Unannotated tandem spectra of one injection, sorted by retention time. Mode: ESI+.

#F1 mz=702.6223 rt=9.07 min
{"productMz": [678.448, 669.463, 661.438, 656.406, 462.301, 375.185, 371.154, 357.162, 351.167, 323.178, 262.175, 250.122, 245.114, 227.954, 226.952, 197.979, 184.933, 158.965], "height": [244, 301, 211, 207, 207, 324, 216, 249, 197, 235, 216, 296, 202, 211, 1000, 211, 207, 474]}

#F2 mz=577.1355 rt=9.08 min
{"productMz": [575.391, 574.524, 412.138, 411.137, 371.165, 371.081, 298.329, 242.957, 240.958, 224.950, 206.157, 195.102, 177.204, 170.935, 168.939, 160.974, 151.154, 143.016], "height": [205, 210, 200, 205, 555, 195, 195, 370, 1000, 255, 265, 230, 325, 380, 790, 205, 200, 205]}

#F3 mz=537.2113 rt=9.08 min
{"productMz": [527.147, 370.207, 369.210, 309.789], "height": [154, 284, 1000, 147]}

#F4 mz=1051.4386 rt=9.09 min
{"productMz": [540.395, 539.396, 538.398, 537.396], "height": [20, 101, 391, 1000]}

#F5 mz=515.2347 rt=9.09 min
{"productMz": [513.414, 480.228, 381.291, 320.868, 318.789, 309.138, 303.217, 247.088, 177.117, 161.032, 158.961, 144.012, 143.017, 116.024, 115.022, 112.063, 105.124, 105.004], "height": [134, 151, 141, 124, 130, 144, 151, 174, 120, 191, 127, 177, 1000, 161, 639, 154, 181, 120]}

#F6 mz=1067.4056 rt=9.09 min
{"productMz": [785.536, 573.885, 556.412, 556.362, 555.367, 554.372, 553.369, 551.407, 539.393, 538.403, 537.392, 457.496, 314.187, 313.180, 270.886, 259.824, 197.979, 148.939], "height": [94, 105, 111, 213, 326, 462, 1000, 345, 161, 151, 333, 123, 178, 169, 92, 98, 96, 92]}

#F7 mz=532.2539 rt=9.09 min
{"productMz": [530.520, 530.380, 529.370, 370.212, 332.117, 329.192, 305.203, 272.158, 230.133, 162.034, 161.996, 155.070, 145.018, 143.017, 133.031, 119.852, 115.022, 105.003], "height": [122, 103, 129, 132, 103, 110, 107, 135, 129, 151, 110, 107, 169, 1000, 132, 132, 129, 157]}

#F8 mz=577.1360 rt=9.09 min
{"productMz": [410.150, 409.142, 295.295, 282.265, 242.958, 241.949, 240.960, 239.242, 231.157, 224.951, 222.946, 207.076, 196.944, 186.948, 180.935, 178.933, 175.152, 168.937], "height": [290, 329, 191, 148, 290, 166, 1000, 156, 163, 156, 290, 191, 145, 156, 145, 159, 208, 156]}

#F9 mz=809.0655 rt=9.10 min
{"productMz": [806.545, 805.576, 789.157, 737.563, 592.364, 538.395, 537.398, 484.459, 411.141, 320.159, 307.080, 293.132, 291.107, 230.927, 226.950, 224.990, 158.964, 116.954], "height": [187, 127, 163, 160, 123, 403, 914, 167, 120, 173, 120, 120, 157, 143, 1000, 163, 930, 150]}

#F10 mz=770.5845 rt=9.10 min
{"productMz": [684.939, 611.352, 603.557, 537.380, 424.283, 362.923, 297.087, 295.949, 264.254, 254.060, 227.948, 226.951, 185.150, 184.897, 158.965, 115.004, 109.097, 108.910], "height": [147, 143, 227, 224, 150, 304, 168, 175, 161, 161, 192, 1000, 147, 161, 608, 164, 171, 143]}

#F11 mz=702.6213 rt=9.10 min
{"productMz": [700.476, 670.932, 670.468, 669.464, 660.048, 605.343, 520.351, 506.350, 501.235, 479.282, 431.430, 365.064, 226.953, 226.131, 191.130, 187.099, 185.093, 158.966], "height": [236, 204, 231, 171, 185, 171, 190, 171, 231, 236, 222, 185, 1000, 190, 190, 194, 199, 634]}

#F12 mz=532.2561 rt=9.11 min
{"productMz": [529.310, 493.993, 482.533, 449.022, 363.169, 342.269, 327.162, 169.190, 161.028, 145.012, 144.022, 143.016, 139.069, 133.022, 115.023, 109.982, 107.049, 105.002], "height": [115, 107, 113, 142, 118, 105, 121, 153, 145, 236, 263, 1000, 123, 110, 107, 107, 121, 115]}

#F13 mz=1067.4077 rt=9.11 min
{"productMz": [957.664, 555.364, 554.372, 553.367, 552.407, 552.125, 551.408, 537.399, 468.183, 454.254, 314.187, 313.210, 313.175, 226.953, 209.040, 200.956, 178.888, 158.968], "height": [56, 145, 460, 1000, 113, 60, 178, 321, 62, 55, 135, 59, 216, 95, 55, 59, 72, 86]}

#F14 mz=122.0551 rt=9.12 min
{"productMz": [120.081, 108.073, 107.144, 107.104, 107.073, 106.064], "height": [418, 1000, 164, 64, 1000, 400]}

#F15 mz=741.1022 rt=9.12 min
{"productMz": [739.505, 738.406, 722.479, 538.341, 537.389, 388.848, 373.931, 359.171, 311.297, 300.758, 268.957, 255.127, 240.957, 227.946, 226.945, 226.116, 185.109, 158.965], "height": [225, 150, 186, 146, 254, 150, 129, 132, 129, 125, 146, 136, 161, 161, 314, 168, 168, 1000]}

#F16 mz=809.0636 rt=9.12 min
{"productMz": [807.552, 805.612, 789.537, 539.407, 539.386, 538.394, 537.388, 423.161, 349.215, 333.951, 306.376, 265.956, 252.873, 227.961, 226.953, 209.244, 173.177, 158.964], "height": [124, 99, 95, 118, 99, 347, 355, 93, 87, 114, 95, 91, 83, 97, 1000, 85, 91, 436]}

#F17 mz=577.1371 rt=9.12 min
{"productMz": [574.972, 413.129, 411.183, 411.146, 410.142, 409.143, 304.939, 242.956, 241.963, 240.960, 233.137, 226.009, 196.944, 186.947, 170.930, 169.947, 168.935, 167.968], "height": [221, 216, 274, 737, 453, 600, 258, 832, 463, 1000, 279, 279, 226, 279, 421, 247, 384, 216]}

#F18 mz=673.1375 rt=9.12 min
{"productMz": [670.853, 669.452, 606.406, 602.677, 598.892, 540.662, 539.382, 538.399, 537.394, 535.753, 527.037, 449.212, 329.246, 310.178, 303.866, 266.969, 226.956, 158.151], "height": [52, 65, 69, 59, 65, 50, 191, 287, 1000, 57, 54, 61, 61, 50, 79, 53, 73, 73]}

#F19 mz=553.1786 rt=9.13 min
{"productMz": [551.655, 551.599, 551.396, 551.355, 550.613, 550.455, 411.301, 409.221, 371.245, 314.174, 313.177, 298.340, 211.128, 207.024, 199.131, 130.157, 109.926, 107.007], "height": [520, 335, 421, 290, 1000, 237, 355, 230, 217, 243, 296, 217, 263, 243, 316, 243, 224, 257]}

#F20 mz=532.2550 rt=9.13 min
{"productMz": [530.427, 529.441, 513.268, 419.226, 400.487, 394.721, 325.088, 175.009, 163.016, 161.028, 145.013, 144.017, 143.017, 141.106, 133.034, 117.008, 115.022, 105.002], "height": [77, 71, 77, 111, 77, 86, 71, 86, 83, 290, 175, 86, 1000, 96, 106, 92, 246, 180]}

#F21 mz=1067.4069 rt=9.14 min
{"productMz": [760.706, 556.380, 555.368, 554.367, 554.302, 553.366, 553.197, 552.413, 551.405, 549.848, 538.401, 537.391, 315.169, 313.179, 288.044, 287.089, 236.085, 216.923], "height": [38, 128, 188, 372, 38, 1000, 36, 53, 126, 36, 89, 168, 52, 137, 36, 34, 34, 38]}

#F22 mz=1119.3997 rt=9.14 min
{"productMz": [608.412, 540.394, 539.388, 538.395, 538.324, 537.393, 537.291, 472.102, 452.392], "height": [20, 47, 135, 337, 22, 1000, 30, 20, 24]}

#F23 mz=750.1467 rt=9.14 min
{"productMz": [713.393, 712.368, 711.377, 710.376, 709.376, 696.344, 695.350, 694.348, 693.347, 621.246, 595.451, 537.402, 488.188, 388.203, 335.067, 331.180, 331.146, 311.275], "height": [141, 274, 808, 831, 1000, 170, 261, 157, 306, 65, 71, 73, 85, 65, 100, 76, 69, 65]}

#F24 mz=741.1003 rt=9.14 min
{"productMz": [739.495, 739.441, 738.492, 737.507, 716.088, 667.311, 610.371, 538.387, 537.396, 330.826, 297.021, 270.973, 265.963, 226.952, 159.963, 158.964, 142.125, 95.060], "height": [106, 121, 182, 145, 116, 118, 99, 118, 170, 121, 103, 116, 118, 244, 108, 1000, 101, 113]}

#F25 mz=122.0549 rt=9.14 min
{"productMz": [120.089, 108.079, 107.072, 106.065, 104.051], "height": [210, 673, 741, 1000, 296]}

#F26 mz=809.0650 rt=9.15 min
{"productMz": [539.412, 538.389, 537.647, 537.392, 537.343, 536.905, 465.263, 436.321, 402.349, 295.154, 293.102, 233.082, 226.949, 184.903, 158.964, 129.980, 122.908, 115.147], "height": [203, 155, 129, 799, 146, 123, 126, 120, 115, 126, 120, 129, 1000, 166, 902, 132, 115, 195]}

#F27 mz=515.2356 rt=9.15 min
{"productMz": [294.215, 163.024, 161.026, 145.016, 144.017, 143.016, 134.037, 133.031, 133.008, 119.014, 118.029, 117.019, 116.027, 115.021, 114.989, 106.005, 105.002, 104.084], "height": [49, 41, 68, 95, 135, 1000, 43, 209, 39, 64, 42, 38, 103, 313, 39, 46, 217, 44]}

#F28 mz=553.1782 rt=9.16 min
{"productMz": [551.617, 551.563, 551.370, 550.713, 550.630, 527.950, 501.983, 495.715, 428.800, 382.325, 362.891, 313.178, 312.185, 299.358, 298.348, 279.316, 203.182, 158.966], "height": [537, 254, 440, 440, 1000, 388, 254, 202, 216, 254, 216, 321, 418, 261, 276, 209, 328, 343]}

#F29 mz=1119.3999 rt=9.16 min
{"productMz": [540.393, 539.393, 538.396, 537.393, 473.105, 265.954, 226.946], "height": [27, 123, 349, 1000, 21, 32, 25]}

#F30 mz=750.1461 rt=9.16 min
{"productMz": [727.392, 713.383, 712.470, 712.379, 711.382, 710.386, 709.377, 696.342, 695.416, 695.340, 694.343, 693.341, 693.146, 577.336, 516.462, 425.197, 419.196, 403.209], "height": [76, 85, 76, 204, 525, 570, 1000, 66, 65, 121, 70, 222, 74, 74, 66, 68, 63, 62]}

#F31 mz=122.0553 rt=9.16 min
{"productMz": [108.066, 107.073, 106.905, 106.066, 105.888], "height": [456, 1000, 96, 903, 351]}

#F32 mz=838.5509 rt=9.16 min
{"productMz": [537.384, 498.911, 439.349, 430.912, 363.919, 362.921, 320.857, 294.946, 284.999, 227.954, 226.948, 226.916, 183.814, 164.149, 161.015, 155.065, 120.983, 117.068], "height": [131, 128, 116, 199, 116, 555, 128, 252, 136, 140, 1000, 122, 116, 116, 151, 119, 125, 136]}

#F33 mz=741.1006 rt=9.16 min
{"productMz": [739.473, 738.484, 737.479, 609.826, 537.404, 471.077, 466.436, 405.839, 265.965, 248.849, 231.093, 226.955, 199.140, 178.027, 158.963, 158.131, 140.021, 98.101], "height": [180, 263, 235, 194, 194, 175, 184, 184, 207, 166, 189, 1000, 286, 217, 719, 217, 203, 240]}

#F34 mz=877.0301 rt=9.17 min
{"productMz": [846.977, 844.511, 538.405, 469.907, 461.211, 366.091, 363.168, 293.120, 268.053, 234.019, 228.956, 227.954, 226.950, 217.101, 200.953, 158.964, 155.862, 143.017], "height": [99, 129, 101, 96, 110, 99, 106, 103, 103, 134, 120, 106, 608, 96, 117, 1000, 108, 181]}

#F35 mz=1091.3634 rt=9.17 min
{"productMz": [581.341, 580.330, 580.007, 579.330, 578.336, 577.333, 571.783, 464.855, 412.148, 411.144, 410.157, 409.143, 392.195, 273.341, 242.956, 240.960, 186.951, 121.869], "height": [98, 192, 43, 414, 315, 1000, 34, 35, 47, 285, 56, 468, 36, 34, 173, 240, 34, 34]}

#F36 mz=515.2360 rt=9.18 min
{"productMz": [175.793, 161.027, 145.013, 144.021, 143.018, 133.031, 119.016, 117.020, 115.022, 113.840, 105.001], "height": [22, 95, 37, 109, 1000, 75, 32, 49, 269, 22, 248]}

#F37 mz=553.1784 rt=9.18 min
{"productMz": [551.632, 551.363, 550.615, 508.448, 501.529, 452.305, 313.174, 312.390, 300.348, 298.344, 296.319, 281.052, 279.992, 277.142, 265.956, 151.978, 133.089, 109.097], "height": [376, 202, 1000, 220, 214, 202, 237, 231, 393, 249, 208, 220, 208, 249, 214, 312, 243, 197]}

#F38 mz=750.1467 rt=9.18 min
{"productMz": [713.391, 712.377, 711.381, 710.387, 709.381, 709.242, 696.356, 694.348, 693.346, 656.284, 653.324, 537.402, 387.192, 331.142, 251.084, 242.968, 186.069, 171.077], "height": [88, 338, 869, 704, 1000, 116, 125, 150, 243, 83, 105, 130, 151, 85, 136, 85, 93, 87]}

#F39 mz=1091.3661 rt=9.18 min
{"productMz": [1089.739, 581.330, 580.335, 579.420, 579.330, 578.336, 577.334, 577.184, 462.191, 411.144, 410.146, 409.145, 242.957, 240.959, 226.953, 208.051, 203.904, 108.867], "height": [31, 68, 146, 32, 601, 276, 1000, 36, 31, 208, 81, 330, 261, 198, 117, 35, 36, 36]}

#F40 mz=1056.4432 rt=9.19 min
{"productMz": [541.399, 540.396, 539.397, 538.398, 537.396], "height": [20, 74, 349, 890, 1000]}

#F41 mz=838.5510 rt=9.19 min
{"productMz": [537.401, 498.898, 430.917, 423.165, 363.932, 362.923, 325.152, 323.147, 323.022, 322.239, 312.292, 308.900, 228.951, 226.979, 226.950, 158.965, 129.910, 106.948], "height": [348, 197, 385, 213, 168, 394, 164, 193, 168, 193, 205, 176, 193, 193, 1000, 234, 176, 164]}

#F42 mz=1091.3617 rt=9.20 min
{"productMz": [686.993, 581.325, 580.330, 579.331, 578.335, 577.334, 561.810, 412.141, 411.143, 409.145, 369.171, 308.892, 306.894, 242.956, 241.943, 240.958, 226.953, 141.043], "height": [31, 55, 145, 485, 446, 1000, 35, 40, 270, 298, 32, 36, 51, 136, 32, 273, 65, 36]}

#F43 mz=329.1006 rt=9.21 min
{"productMz": [234.996, 232.990, 208.979, 184.987, 183.941, 182.934, 180.949, 166.922, 164.953, 164.931, 162.938, 150.959, 150.915, 144.939, 142.947, 134.942, 120.083, 108.929], "height": [578, 956, 544, 522, 567, 522, 1000, 556, 933, 522, 711, 578, 544, 600, 544, 800, 622, 522]}

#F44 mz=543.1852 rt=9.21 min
{"productMz": [541.394, 540.399, 539.395, 498.596, 421.158, 332.102, 331.120, 329.114, 273.052, 259.029, 245.007, 222.964, 186.115, 182.938, 171.028, 162.933, 136.937, 134.944], "height": [474, 1000, 243, 227, 364, 239, 316, 263, 320, 320, 231, 251, 219, 271, 215, 437, 312, 219]}

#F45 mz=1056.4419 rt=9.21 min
{"productMz": [540.397, 539.396, 538.398, 537.394], "height": [105, 393, 969, 1000]}

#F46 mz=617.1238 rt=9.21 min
{"productMz": [579.338, 578.327, 577.334, 410.147, 409.148, 329.107, 259.031, 247.036, 242.953, 240.959, 222.946, 220.974, 216.985, 208.982, 180.946, 178.932, 168.936, 162.935], "height": [359, 222, 475, 173, 412, 304, 153, 149, 684, 1000, 210, 171, 161, 153, 198, 161, 190, 208]}

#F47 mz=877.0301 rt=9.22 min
{"productMz": [564.351, 538.371, 537.394, 384.332, 366.125, 362.926, 361.176, 359.140, 316.866, 226.948, 202.964, 200.953, 184.890, 160.919, 158.963, 152.007, 143.017, 141.142], "height": [161, 146, 363, 195, 221, 281, 150, 161, 169, 1000, 165, 146, 172, 135, 554, 165, 191, 165]}

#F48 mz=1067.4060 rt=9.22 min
{"productMz": [556.362, 555.367, 554.369, 553.368, 552.407, 551.402, 538.414, 537.388, 372.777, 315.156, 314.188, 313.179, 263.194], "height": [43, 168, 433, 1000, 35, 72, 35, 71, 22, 20, 31, 115, 26]}

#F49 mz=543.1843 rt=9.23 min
{"productMz": [540.398, 511.139, 331.107, 329.111, 273.039, 254.958, 251.034, 232.998, 220.982, 218.999, 211.927, 194.919, 180.968, 180.948, 170.989, 164.956, 164.935, 162.935], "height": [643, 216, 327, 346, 216, 230, 238, 305, 309, 479, 227, 208, 223, 1000, 208, 208, 216, 680]}

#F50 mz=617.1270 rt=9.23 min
{"productMz": [578.323, 577.325, 411.145, 409.151, 330.107, 329.108, 289.083, 242.957, 240.956, 224.992, 222.996, 222.949, 218.976, 202.970, 194.927, 180.948, 160.915, 120.942], "height": [200, 344, 188, 361, 275, 308, 186, 277, 1000, 234, 207, 308, 195, 231, 212, 186, 222, 246]}

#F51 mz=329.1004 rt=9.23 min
{"productMz": [245.008, 220.985, 218.992, 216.984, 208.982, 202.969, 190.946, 182.941, 180.948, 164.954, 164.934, 162.936, 158.973, 153.017, 148.938, 144.939, 136.937, 134.938], "height": [143, 151, 206, 182, 180, 178, 167, 349, 568, 215, 309, 1000, 167, 158, 127, 261, 175, 228]}

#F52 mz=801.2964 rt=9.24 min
{"productMz": [749.350, 749.343, 581.178, 544.873, 544.368, 543.871, 543.371, 537.388, 511.147, 460.765, 459.271, 375.177, 329.110, 261.050, 252.961, 218.993, 180.941, 162.934], "height": [443, 856, 396, 965, 639, 391, 1000, 400, 400, 356, 422, 335, 387, 513, 335, 522, 352, 430]}

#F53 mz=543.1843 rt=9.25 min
{"productMz": [540.401, 329.107, 232.988, 231.006, 222.997, 218.994, 216.982, 208.981, 204.976, 202.964, 192.965, 184.935, 182.944, 181.944, 180.947, 164.931, 162.936, 143.002], "height": [320, 278, 334, 297, 235, 297, 473, 275, 374, 303, 244, 292, 445, 374, 1000, 578, 688, 278]}

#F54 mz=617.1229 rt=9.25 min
{"productMz": [579.332, 578.334, 577.333, 409.151, 329.110, 261.045, 242.960, 240.958, 234.983, 233.006, 231.001, 222.951, 218.994, 210.972, 208.975, 204.988, 180.945, 153.022], "height": [335, 538, 580, 356, 320, 272, 369, 1000, 444, 272, 354, 248, 299, 251, 365, 305, 462, 251]}

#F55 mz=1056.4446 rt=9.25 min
{"productMz": [541.394, 540.395, 539.396, 538.397, 537.395], "height": [23, 92, 396, 930, 1000]}

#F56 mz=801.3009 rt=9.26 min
{"productMz": [751.331, 750.387, 749.349, 678.324, 677.336, 581.198, 545.370, 544.374, 543.868, 543.381, 537.392, 510.172, 509.152, 483.066, 460.269, 376.695, 331.101, 329.106], "height": [558, 654, 1000, 635, 558, 558, 711, 769, 798, 789, 654, 644, 654, 692, 558, 577, 885, 933]}

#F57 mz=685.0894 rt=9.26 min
{"productMz": [683.421, 603.708, 597.339, 544.217, 539.413, 538.398, 537.398, 530.263, 482.821, 425.202, 393.659, 390.817, 369.205, 297.237, 272.276, 253.080, 242.916, 129.982], "height": [216, 268, 229, 177, 183, 196, 1000, 216, 209, 209, 177, 222, 209, 294, 261, 170, 177, 294]}

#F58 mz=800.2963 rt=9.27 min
{"productMz": [751.349, 750.363, 749.363, 748.358, 677.341, 545.346, 544.367, 543.877, 537.396, 460.767, 459.265, 403.147, 362.914, 331.123, 329.122, 234.956, 219.004, 208.988], "height": [474, 546, 660, 577, 474, 505, 928, 1000, 845, 485, 649, 660, 577, 732, 887, 485, 557, 608]}

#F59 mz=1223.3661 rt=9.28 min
{"productMz": [711.409, 711.371, 710.406, 710.391, 581.327, 580.334, 579.327, 578.329, 577.332, 555.342, 528.166, 515.997, 409.144, 379.882, 331.885, 303.890, 298.914, 110.917], "height": [297, 319, 247, 313, 214, 417, 478, 406, 1000, 236, 220, 269, 242, 247, 269, 264, 313, 330]}

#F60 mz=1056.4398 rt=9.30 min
{"productMz": [541.395, 540.396, 539.395, 538.397, 537.394], "height": [31, 103, 381, 998, 1000]}

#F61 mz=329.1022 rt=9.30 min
{"productMz": [254.965, 247.010, 230.996, 224.988, 203.980, 196.925, 182.937, 180.946, 168.931, 146.944, 144.944, 143.004, 136.961, 136.936, 130.064, 118.900, 116.929, 101.943], "height": [409, 271, 304, 265, 376, 315, 619, 1000, 558, 442, 276, 276, 271, 315, 265, 276, 458, 282]}

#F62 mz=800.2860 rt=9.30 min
{"productMz": [752.382, 751.373, 588.731, 579.319, 545.355, 544.366, 543.878, 543.371, 509.193, 461.276, 459.768, 375.187, 286.884, 257.941, 252.970, 231.081, 218.970, 169.027], "height": [500, 479, 667, 406, 479, 510, 1000, 948, 604, 500, 438, 802, 458, 427, 385, 552, 479, 375]}

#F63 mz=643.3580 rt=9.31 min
{"productMz": [599.364, 577.973, 465.414, 410.153, 409.130, 392.306, 391.297, 376.287, 312.302, 311.286, 255.228, 252.884, 239.855, 218.973, 200.998, 173.012, 171.015, 137.011], "height": [363, 374, 374, 428, 374, 406, 385, 428, 1000, 341, 374, 461, 385, 549, 439, 583, 385, 824]}

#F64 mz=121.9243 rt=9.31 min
{"productMz": [107.072, 106.065, 105.075], "height": [406, 1000, 421]}

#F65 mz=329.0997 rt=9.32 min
{"productMz": [252.970, 233.010, 222.988, 219.004, 216.984, 194.931, 192.968, 188.969, 181.955, 180.948, 164.955, 164.930, 162.937, 160.973, 144.965, 134.944, 116.929, 103.905], "height": [333, 366, 366, 327, 418, 327, 353, 373, 327, 1000, 373, 667, 791, 379, 484, 588, 778, 320]}

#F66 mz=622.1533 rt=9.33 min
{"productMz": [580.337, 579.326, 577.343, 574.840, 570.282, 408.294, 331.101, 242.956, 241.963, 240.975, 240.955, 184.932, 183.947, 182.944, 170.934, 163.866, 158.966, 154.964], "height": [524, 637, 653, 468, 395, 508, 645, 1000, 411, 339, 823, 387, 355, 395, 460, 355, 339, 500]}

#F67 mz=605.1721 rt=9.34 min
{"productMz": [603.400, 565.133, 538.397, 537.586, 537.392, 535.972, 527.609, 479.161, 434.815, 418.141, 369.195, 367.163, 357.089, 329.121, 226.950, 182.915, 177.115, 164.933], "height": [168, 223, 619, 134, 1000, 173, 183, 139, 158, 153, 153, 223, 223, 129, 193, 153, 203, 208]}

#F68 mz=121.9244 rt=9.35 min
{"productMz": [108.079, 107.071, 106.064], "height": [327, 1000, 495]}

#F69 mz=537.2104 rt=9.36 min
{"productMz": [491.887, 370.220, 369.207, 330.331, 320.958, 252.885, 236.000, 234.992, 230.124, 226.150, 218.979, 216.989, 200.096, 198.916, 186.189, 164.987, 146.976, 144.967], "height": [347, 315, 740, 394, 409, 370, 354, 347, 441, 378, 362, 1000, 425, 315, 425, 315, 402, 709]}

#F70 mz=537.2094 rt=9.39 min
{"productMz": [477.688, 445.822, 442.492, 413.335, 412.951, 412.789, 398.730, 369.229, 369.205, 294.885, 274.811, 259.914, 234.994, 232.924, 216.983, 214.917, 185.087, 144.967], "height": [533, 667, 544, 544, 544, 589, 511, 556, 878, 522, 611, 511, 1000, 656, 667, 489, 500, 600]}

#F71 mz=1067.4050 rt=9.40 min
{"productMz": [1005.184, 740.533, 713.652, 705.107, 703.354, 557.769, 553.430, 553.369, 551.409, 477.022, 468.123, 384.758, 377.129, 336.914, 313.186, 287.056, 263.200, 166.979], "height": [247, 294, 233, 233, 267, 301, 240, 1000, 301, 281, 301, 260, 247, 281, 247, 233, 288, 274]}

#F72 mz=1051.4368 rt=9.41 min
{"productMz": [792.670, 540.392, 539.396, 538.394, 537.497, 537.393, 463.106], "height": [22, 36, 117, 296, 33, 1000, 21]}

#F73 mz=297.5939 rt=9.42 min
{"productMz": [261.179, 236.002, 234.998, 228.908, 210.873, 198.971, 192.912, 192.073, 186.916, 173.900, 158.933, 145.896, 144.964, 140.915, 134.913, 126.946, 112.919, 110.975], "height": [356, 490, 471, 365, 385, 433, 539, 394, 346, 481, 548, 375, 702, 375, 394, 1000, 529, 644]}

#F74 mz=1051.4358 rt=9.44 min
{"productMz": [704.241, 540.384, 539.395, 538.516, 538.394, 537.394, 495.392, 493.750, 469.308, 425.308, 360.873, 347.283, 313.312, 295.032, 261.901, 256.891, 129.982, 114.103], "height": [24, 27, 112, 24, 249, 1000, 28, 27, 29, 25, 29, 27, 28, 29, 30, 24, 26, 31]}

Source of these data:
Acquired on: maXis
This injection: run type: standard; material: natural product library compound MLS001146603; method: Bruker maXis qTOF, positive ESI, C18 reversed phase LC-MS/MS
Dataset: NIH Natural Products Library
